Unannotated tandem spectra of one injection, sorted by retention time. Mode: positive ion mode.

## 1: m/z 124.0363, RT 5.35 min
|mass|I(rel)|
|:---|:---|
|83.0700|5|
|84.9578|7|
|124.0369|100|

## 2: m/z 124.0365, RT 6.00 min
|mass|I(rel)|
|:---|:---|
|123.0363|13|
|123.0916|15|
|124.0363|100|
|124.0877|40|

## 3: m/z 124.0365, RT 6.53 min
|mass|I(rel)|
|:---|:---|
|113.9410|19|
|122.0164|30|
|124.0372|100|

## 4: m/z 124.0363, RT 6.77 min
|mass|I(rel)|
|:---|:---|
|83.0618|39|
|124.0367|100|

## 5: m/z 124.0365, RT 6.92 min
|mass|I(rel)|
|:---|:---|
|112.0442|13|
|124.0358|100|

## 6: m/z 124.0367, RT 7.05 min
|mass|I(rel)|
|:---|:---|
|116.9668|13|
|124.0359|100|

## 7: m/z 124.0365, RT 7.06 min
|mass|I(rel)|
|:---|:---|
|82.0259|21|
|115.9623|73|
|116.9699|35|
|124.0361|100|

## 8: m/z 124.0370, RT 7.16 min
|mass|I(rel)|
|:---|:---|
|123.0862|8|
|124.0373|52|
|124.0853|100|

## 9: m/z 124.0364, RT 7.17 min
|mass|I(rel)|
|:---|:---|
|124.0352|31|
|124.0857|100|

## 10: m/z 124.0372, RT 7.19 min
|mass|I(rel)|
|:---|:---|
|118.0103|30|
|124.0371|100|

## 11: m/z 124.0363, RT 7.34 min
|mass|I(rel)|
|:---|:---|
|83.0610|35|
|124.0355|100|

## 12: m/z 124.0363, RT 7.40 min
|mass|I(rel)|
|:---|:---|
|108.0779|13|
|124.0362|100|

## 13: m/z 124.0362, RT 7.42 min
|mass|I(rel)|
|:---|:---|
|123.1159|9|
|124.0372|58|
|124.0861|100|

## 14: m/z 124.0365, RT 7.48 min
|mass|I(rel)|
|:---|:---|
|83.0622|17|
|124.0354|100|

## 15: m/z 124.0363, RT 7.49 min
|mass|I(rel)|
|:---|:---|
|106.0159|17|
|108.0553|12|
|124.0353|100|

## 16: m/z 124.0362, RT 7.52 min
|mass|I(rel)|
|:---|:---|
|107.0603|100|
|124.0359|93|

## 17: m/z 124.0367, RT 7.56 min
|mass|I(rel)|
|:---|:---|
|83.0624|27|
|124.0343|100|

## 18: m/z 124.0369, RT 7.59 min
|mass|I(rel)|
|:---|:---|
|83.0608|17|
|124.0367|100|

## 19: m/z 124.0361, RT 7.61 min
|mass|I(rel)|
|:---|:---|
|83.0573|39|
|98.0071|56|
|115.9625|29|
|124.0371|100|

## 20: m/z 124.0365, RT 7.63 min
|mass|I(rel)|
|:---|:---|
|84.0431|16|
|124.0336|100|

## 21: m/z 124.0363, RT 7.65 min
|mass|I(rel)|
|:---|:---|
|93.0025|33|
|107.0592|26|
|124.0361|100|

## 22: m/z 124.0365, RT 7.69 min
|mass|I(rel)|
|:---|:---|
|82.0543|14|
|124.0403|100|

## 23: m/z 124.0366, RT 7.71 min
|mass|I(rel)|
|:---|:---|
|123.0463|7|
|123.0918|8|
|123.1165|6|
|124.0407|19|
|124.0883|100|

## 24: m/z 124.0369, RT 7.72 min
|mass|I(rel)|
|:---|:---|
|123.0883|18|
|124.0350|19|
|124.0861|100|

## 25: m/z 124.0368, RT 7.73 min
|mass|I(rel)|
|:---|:---|
|123.0761|12|
|123.0944|14|
|124.0367|59|
|124.0868|100|

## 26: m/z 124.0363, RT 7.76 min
|mass|I(rel)|
|:---|:---|
|95.0479|30|
|124.0329|100|

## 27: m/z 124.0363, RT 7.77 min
|mass|I(rel)|
|:---|:---|
|123.0913|11|
|124.0387|9|
|124.0872|100|
|124.1284|3|

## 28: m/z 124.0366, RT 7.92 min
|mass|I(rel)|
|:---|:---|
|83.0609|16|
|124.0362|100|

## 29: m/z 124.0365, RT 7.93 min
|mass|I(rel)|
|:---|:---|
|123.0826|2|
|123.1027|3|
|123.9565|2|
|124.0369|25|
|124.0861|100|

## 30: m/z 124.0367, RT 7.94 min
|mass|I(rel)|
|:---|:---|
|95.0586|15|
|124.0375|100|

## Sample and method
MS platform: maXis
Study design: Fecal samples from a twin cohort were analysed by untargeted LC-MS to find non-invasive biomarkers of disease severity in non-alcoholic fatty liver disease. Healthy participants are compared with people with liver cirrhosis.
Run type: blank
Method: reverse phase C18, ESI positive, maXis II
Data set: twin study
Accession: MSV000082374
